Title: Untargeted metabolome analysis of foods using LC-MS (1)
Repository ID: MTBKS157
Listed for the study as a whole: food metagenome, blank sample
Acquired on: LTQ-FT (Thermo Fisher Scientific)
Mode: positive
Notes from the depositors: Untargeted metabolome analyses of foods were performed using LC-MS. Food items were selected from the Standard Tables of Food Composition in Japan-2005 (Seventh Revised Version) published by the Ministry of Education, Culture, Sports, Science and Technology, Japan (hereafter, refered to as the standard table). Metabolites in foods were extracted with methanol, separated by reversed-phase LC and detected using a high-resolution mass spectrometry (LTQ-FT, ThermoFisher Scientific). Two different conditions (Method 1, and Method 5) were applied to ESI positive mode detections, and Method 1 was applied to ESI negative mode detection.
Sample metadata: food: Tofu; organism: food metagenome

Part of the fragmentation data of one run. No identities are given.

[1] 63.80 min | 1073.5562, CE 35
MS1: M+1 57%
mz_values = [739.396,731.943,631.219];
intensity_values = [1000,352,263];

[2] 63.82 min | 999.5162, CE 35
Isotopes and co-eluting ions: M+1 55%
mz_values = [947.680,870.635,511.083,428.495,497.437];
intensity_values = [1000,192,164,157,144];

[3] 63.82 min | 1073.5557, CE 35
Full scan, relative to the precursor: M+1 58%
mz_values = [581.570,423.304,1054.705,895.215];
intensity_values = [1000,823,649,477];

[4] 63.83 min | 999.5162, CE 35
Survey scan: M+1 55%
mz_values = [798.380,630.725,535.107,687.147,760.955];
intensity_values = [1000,944,570,376,373];

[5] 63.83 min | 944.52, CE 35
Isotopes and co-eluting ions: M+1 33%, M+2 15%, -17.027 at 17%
mz_values = [329.401];
intensity_values = [1000];

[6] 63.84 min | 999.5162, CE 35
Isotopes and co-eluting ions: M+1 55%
mz_values = [816.714,572.216,855.505,543.420,413.159,756.585];
intensity_values = [1000,263,252,187,163,106];

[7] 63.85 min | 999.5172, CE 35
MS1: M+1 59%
mz_values = [696.409,953.353,715.339,981.563,682.913];
intensity_values = [1000,506,495,381,115];

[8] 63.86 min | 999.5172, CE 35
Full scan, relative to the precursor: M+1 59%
mz_values = [796.598,295.472];
intensity_values = [1000,487];

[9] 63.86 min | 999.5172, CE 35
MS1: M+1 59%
mz_values = [777.033,974.441,707.507,767.338,957.367];
intensity_values = [1000,950,467,366,355];

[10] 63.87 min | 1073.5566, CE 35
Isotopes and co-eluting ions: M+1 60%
mz_values = [581.618,365.448,304.015,287.775,908.005];
intensity_values = [1000,658,646,594,356];

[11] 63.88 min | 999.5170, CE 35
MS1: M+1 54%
mz_values = [978.088,419.590,333.674];
intensity_values = [1000,233,195];

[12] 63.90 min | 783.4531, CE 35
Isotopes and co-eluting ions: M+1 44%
mz_values = [439.277,747.717,624.478,478.254,625.543,699.223,765.163,619.887,660.285];
intensity_values = [1000,652,619,559,405,405,321,297,173];

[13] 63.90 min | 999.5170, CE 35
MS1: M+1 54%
mz_values = [970.904,881.408,549.255,953.840,822.467,984.159,566.958,955.367,379.145];
intensity_values = [1000,655,648,474,372,333,300,250,200];

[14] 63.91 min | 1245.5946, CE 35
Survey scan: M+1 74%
mz_values = [1009.047,914.682,759.281,532.008];
intensity_values = [1000,544,331,308];

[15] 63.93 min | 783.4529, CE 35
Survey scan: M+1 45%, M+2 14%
mz_values = [765.328,632.989,211.919,421.029,351.181,255.885];
intensity_values = [1000,327,238,216,200,123];

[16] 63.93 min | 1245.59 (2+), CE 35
mz_values = [1899.778,1906.480,1996.424,1976.186,1921.699,1988.881,1982.240,1989.818,1950.854,1894.738,1827.947,1992.257,1885.407,1998.239,1926.677,1973.781,1987.372,1959.097,1974.902,1945.057,1962.379,1914.409];
intensity_values = [1000,769,527,251,223,209,182,129,116,94,74,64,53,51,47,47,45,44,43,42,39,32];

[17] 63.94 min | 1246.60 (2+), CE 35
mz_values = [1925.762,1998.814,1986.194,1967.085,1983.688,1947.620,1970.443,1991.638,1987.944,1923.322,1999.548,1961.918,1985.141,1968.738,1960.604,1891.115,1997.727,1023.642,1599.683,1910.318,1892.798,1989.881];
intensity_values = [1000,829,584,355,351,343,213,168,130,121,120,112,95,91,71,68,59,48,35,34,33,30];

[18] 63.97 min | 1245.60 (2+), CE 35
mz_values = [1928.172,1956.503,1938.168,1966.511,1968.629,1977.289,1906.001,1980.323,1957.432,1945.132,1996.293,1935.516,1778.812,1922.527,1886.047,1981.246,1849.862,1893.739,1884.824,1974.696,1959.122,1868.958];
intensity_values = [1000,603,352,234,206,177,175,165,114,108,86,79,75,61,61,54,52,42,38,35,34,32];

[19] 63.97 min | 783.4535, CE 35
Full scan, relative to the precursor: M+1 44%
mz_values = [708.377,535.165,615.549,656.445];
intensity_values = [1000,532,411,281];

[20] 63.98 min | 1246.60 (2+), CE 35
mz_values = [1977.566,1960.960,1988.715,1940.348,1965.696,1899.764,1898.195,1964.696,1932.894,1969.721,1951.895,1881.986,1971.706,1954.018,1994.557,1897.297,1946.193,1997.688,1999.630,1980.327,1867.982,1935.088];
intensity_values = [1000,618,356,305,300,228,198,192,186,147,147,128,126,118,97,83,80,78,72,67,64,53];

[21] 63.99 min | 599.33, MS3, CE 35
mz_values = [360.188,421.841,423.893,234.996];
intensity_values = [1000,800,609,195];

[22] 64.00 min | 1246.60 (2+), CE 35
mz_values = [1992.642,1996.268,1963.786,1957.478,1974.309,1998.050,1955.706,1990.492,1993.760,1952.796,1963.019,1984.907,1949.152,1900.666,1982.389,1908.917,1983.201,1981.353,1921.338,1875.049,1948.071,1964.823];
intensity_values = [1000,687,489,361,225,217,172,164,159,143,75,65,63,63,43,33,32,31,30,29,27,23];

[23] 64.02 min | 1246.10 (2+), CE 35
mz_values = [1997.825,1976.830,1996.643,1959.201,1909.421,1952.068,1967.331,1879.294,1949.370,1993.272,1903.069,1985.384,1988.086,1942.589,1987.100,1815.384,1965.380,1843.419,1986.398,1872.131,1889.457,1921.209];
intensity_values = [1000,496,268,191,140,112,96,95,87,78,67,62,59,56,46,44,40,39,37,35,31,31];

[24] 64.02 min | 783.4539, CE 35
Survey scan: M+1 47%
mz_values = [748.444];
intensity_values = [1000];

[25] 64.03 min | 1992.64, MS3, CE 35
mz_values = [1971.495,1989.887,1947.350,1953.472,1976.219,1984.056,1977.753,1951.128,1928.545,1933.604,1939.114,1872.457,1960.518,1947.958,1985.858,1920.389,1798.034,1975.533,1922.802,1885.814,1954.753,1908.427];
intensity_values = [1000,658,478,470,390,264,256,169,159,155,135,115,107,104,98,92,84,79,79,75,69,69];

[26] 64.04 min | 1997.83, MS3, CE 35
mz_values = [1994.752,1929.635,1992.974,1980.568,1996.080,1978.956,1985.259,1991.932,1987.839,1932.964,1938.372,1904.408,1948.857,1950.261,1969.888,1882.346,1913.760,1982.225,1896.599,1854.573,1945.031,1934.813];
intensity_values = [1000,572,523,468,383,379,373,359,341,281,234,193,168,157,142,110,102,96,90,82,56,54];

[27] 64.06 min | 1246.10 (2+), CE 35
mz_values = [1967.410,1896.909,1984.021,1926.839,1998.800,1954.750,1962.911,1933.596,1876.879,1993.609,1996.178,1934.526,1940.058,1957.923,1980.304,1949.523,1977.219,1990.158,1997.359,1988.513,1972.147,1995.008];
intensity_values = [1000,660,609,569,510,451,406,396,372,251,207,161,160,159,157,145,139,116,113,99,98,88];

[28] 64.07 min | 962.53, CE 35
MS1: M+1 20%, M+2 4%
mz_values = [600.584,602.503,523.562,426.407,618.142,618.921,800.209,424.257,411.456,406.445,414.370,932.343,905.462,352.961];
intensity_values = [1000,746,512,482,291,279,277,217,176,126,126,114,110,110];

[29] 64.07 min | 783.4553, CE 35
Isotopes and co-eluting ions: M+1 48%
mz_values = [615.956,417.470,242.130,577.889];
intensity_values = [1000,249,102,92];

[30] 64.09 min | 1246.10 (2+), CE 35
mz_values = [1980.422,1912.979,1969.414,1865.651,1997.636,1987.178,1907.610,1988.917,1941.507,1929.781,1991.846,1836.781,1914.744,1966.709,1823.244,1976.930,1948.911,1986.441,1973.826,1944.880,1958.200,1924.270];
intensity_values = [1000,705,656,555,500,499,466,458,458,442,310,305,192,173,166,155,144,113,112,107,97,85];

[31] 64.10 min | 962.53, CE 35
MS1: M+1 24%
mz_values = [601.151,444.403,288.798,511.382];
intensity_values = [1000,502,502,358];

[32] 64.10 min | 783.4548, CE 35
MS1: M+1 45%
mz_values = [458.423];
intensity_values = [1000];

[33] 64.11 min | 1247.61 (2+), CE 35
mz_values = [1984.189,1981.360,1960.054,1973.662,1972.441,1942.344,1982.352,1967.451,1991.381,1857.828,1912.738,1992.415,1970.731,1943.019,1877.916,1994.106,1932.287,1965.318,1865.131,1941.026,1998.712];
intensity_values = [1000,499,414,356,164,135,115,111,81,77,61,61,52,36,32,29,25,23,21,21,20];

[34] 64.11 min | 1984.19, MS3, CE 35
mz_values = [1973.193,1920.439,1944.208,1968.440,1975.974,1923.596,1975.315,1969.738,1977.002,1949.720,1913.765,1850.582,1961.243,1952.246,1941.702,1901.062,1980.912,1955.445,1926.765,1815.136,1933.901,1903.910];
intensity_values = [1000,775,418,343,269,192,99,90,66,66,46,42,40,39,38,35,33,32,31,31,30,30];

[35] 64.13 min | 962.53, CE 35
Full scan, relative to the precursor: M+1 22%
mz_values = [598.856,709.633,442.416,416.709,790.980,637.752,831.332,499.253,798.167];
intensity_values = [1000,997,962,732,708,429,292,291,219];

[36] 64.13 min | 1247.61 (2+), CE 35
mz_values = [1938.740,1927.712,1956.487,1973.282,1961.747,1999.241,1991.226,1982.913,1989.535,1966.175,1971.504,1871.031,1946.152,1911.307,1909.351,1979.995,1946.935,1985.441,1942.696,1974.109,1930.176,1963.651];
intensity_values = [1000,625,458,289,267,211,193,192,134,121,117,109,99,98,85,81,64,64,61,56,54,52];

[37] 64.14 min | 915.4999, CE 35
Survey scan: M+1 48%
mz_values = [802.071,263.365,660.130,475.807,389.561];
intensity_values = [1000,989,852,792,626];

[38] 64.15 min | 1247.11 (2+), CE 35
mz_values = [1954.957,1962.365,1937.339,1969.847,1976.744,1904.493,1977.821,1988.129,1983.744,1967.462,1915.831,1979.502,1994.984,1963.820,1966.342,1940.245,1984.706,1807.505,1885.150,1998.313,1953.969,1813.270];
intensity_values = [1000,986,684,680,426,400,385,302,265,254,251,214,210,204,204,132,116,98,74,73,63,60];

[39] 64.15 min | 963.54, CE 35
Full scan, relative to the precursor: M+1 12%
mz_values = [601.968,442.036,299.055,602.656,506.977,489.158,816.696,556.462,911.708,522.720,427.287,787.212];
intensity_values = [1000,674,613,581,505,489,450,417,358,301,275,190];

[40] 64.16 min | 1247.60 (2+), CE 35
mz_values = [1959.583,1906.074,1970.251,1941.920,1997.055,1995.330,1923.316,1916.211,1960.971,1943.445,1927.427,1885.340,1979.306,1935.191,1958.657,1883.097,1836.093,1990.291,1926.184,1915.186,1129.255,1911.191];
intensity_values = [1000,928,906,885,685,681,585,390,371,344,329,318,297,275,231,229,190,187,171,164,162,156];

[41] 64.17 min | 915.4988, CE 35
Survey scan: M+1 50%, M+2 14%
mz_values = [362.170];
intensity_values = [1000];

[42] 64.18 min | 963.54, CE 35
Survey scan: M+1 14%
mz_values = [602.415,489.118,875.616,600.447,507.289,424.436,817.722,417.499,655.385,902.364,285.275,799.840,395.844,460.946,329.035,442.365,443.727,619.128,445.196,619.826,581.681];
intensity_values = [1000,630,485,433,375,319,312,295,270,220,187,158,144,144,143,138,125,115,106,96,77];

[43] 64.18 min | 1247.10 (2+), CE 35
mz_values = [1963.053,1992.599,1936.697,1940.262,1937.540,1897.124,1974.215,1951.755,1995.435,1956.733,1976.828,1961.288,1829.865,1954.398,1930.208,1980.427,1858.462,1991.387,1932.326,1996.178,1821.342,1983.454];
intensity_values = [1000,946,643,405,402,398,240,227,181,172,167,127,126,123,119,118,117,106,95,92,87,61];

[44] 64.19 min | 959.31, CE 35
mz_values = [900.485,839.639,425.357,899.865,873.395];
intensity_values = [1000,510,459,379,273];

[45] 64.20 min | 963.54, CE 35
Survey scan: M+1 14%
mz_values = [507.164,523.053,903.741,347.298,343.188,508.262,427.123,498.394,445.669,800.385,829.584];
intensity_values = [1000,302,297,224,205,174,148,135,133,91,75];

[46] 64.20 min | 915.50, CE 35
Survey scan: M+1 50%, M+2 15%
mz_values = [760.056,645.283,346.671,827.457,792.646];
intensity_values = [1000,160,125,120,90];

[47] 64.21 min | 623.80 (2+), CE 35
mz_values = [606.509,519.394,928.770,579.593,779.146];
intensity_values = [1000,481,330,304,287];

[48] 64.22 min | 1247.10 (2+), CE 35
mz_values = [1977.877,1998.575,1989.707,1907.179,1960.100,1999.671,1862.827,1984.891,1996.684,1931.977,1862.153,1975.113,1932.733,1950.985,1908.665,1926.345];
intensity_values = [1000,238,165,126,107,73,60,59,51,37,34,32,28,26,21,20];

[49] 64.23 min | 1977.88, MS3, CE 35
mz_values = [1891.764,1955.237,1923.519,1899.286,1861.859,1943.245,1782.794,1932.857,1944.831,1975.281,1877.695,1935.897,1921.738,1814.547,1853.906,1901.607,1934.581,1968.476,1958.406,1858.421,1953.016,1946.108];
intensity_values = [1000,538,482,396,342,282,242,215,192,189,134,131,95,81,66,64,61,58,53,49,46,35];

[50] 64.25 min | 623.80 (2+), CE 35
mz_values = [605.648,606.751,1204.207,493.200,604.491,461.311,575.151,196.977,719.122];
intensity_values = [1000,690,611,560,522,487,356,268,144];

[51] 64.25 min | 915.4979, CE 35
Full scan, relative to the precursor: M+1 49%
mz_values = [621.263,384.556,855.061];
intensity_values = [1000,766,621];

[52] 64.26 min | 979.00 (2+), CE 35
mz_values = [1935.846,891.494,997.554,749.249,499.486,897.504,816.483,1631.747,661.346,1936.541,797.217,749.928,599.505,668.369,809.753,921.403,731.156,1876.865,959.152,892.866,580.479,670.268];
intensity_values = [1000,378,314,287,212,207,179,127,86,84,76,73,62,61,58,57,56,54,52,51,48,45];

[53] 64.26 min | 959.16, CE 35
mz_values = [899.892,425.246,746.043];
intensity_values = [1000,827,235];

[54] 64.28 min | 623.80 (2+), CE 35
mz_values = [572.491,532.068,587.639,500.319,238.245,332.169,605.441,483.405];
intensity_values = [1000,660,651,507,475,293,221,108];

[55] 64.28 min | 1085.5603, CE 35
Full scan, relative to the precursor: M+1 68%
mz_values = [967.419,779.355,1011.285,857.265,1013.157];
intensity_values = [1000,464,423,272,146];

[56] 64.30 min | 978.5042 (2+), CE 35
mz_values = [997.504,499.442,816.659,891.440,1941.331,661.348,749.651,1957.045,1903.327,807.645,599.399,1856.744,668.280,441.445,1631.846,587.297,1921.298,1950.530,921.414,897.644,728.133,1868.167];
intensity_values = [1000,862,547,507,470,463,451,275,260,188,185,162,155,140,139,134,126,122,118,116,102,92];

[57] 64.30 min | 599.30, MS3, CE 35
mz_values = [581.435,423.384,441.496,405.372,351.222,411.267,365.404,379.113,383.271,267.176,563.387,287.446,285.253,229.080,524.613,203.027,217.114,321.345,247.212,538.990,260.886,281.194];
intensity_values = [1000,551,308,191,88,65,63,49,47,47,42,34,32,31,29,28,28,28,27,27,25,24];

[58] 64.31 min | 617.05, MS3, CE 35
mz_values = [241.471,247.274,318.279];
intensity_values = [1000,970,266];

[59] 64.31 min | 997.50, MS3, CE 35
mz_values = [979.505,891.444,327.735];
intensity_values = [1000,62,61];

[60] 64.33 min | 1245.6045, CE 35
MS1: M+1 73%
mz_values = [1200.855];
intensity_values = [1000];

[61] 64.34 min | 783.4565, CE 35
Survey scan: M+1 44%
mz_values = [737.498];
intensity_values = [1000];

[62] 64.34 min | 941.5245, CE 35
mz_values = [602.854];
intensity_values = [1000];

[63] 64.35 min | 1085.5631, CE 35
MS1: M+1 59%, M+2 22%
mz_values = [856.287];
intensity_values = [1000];
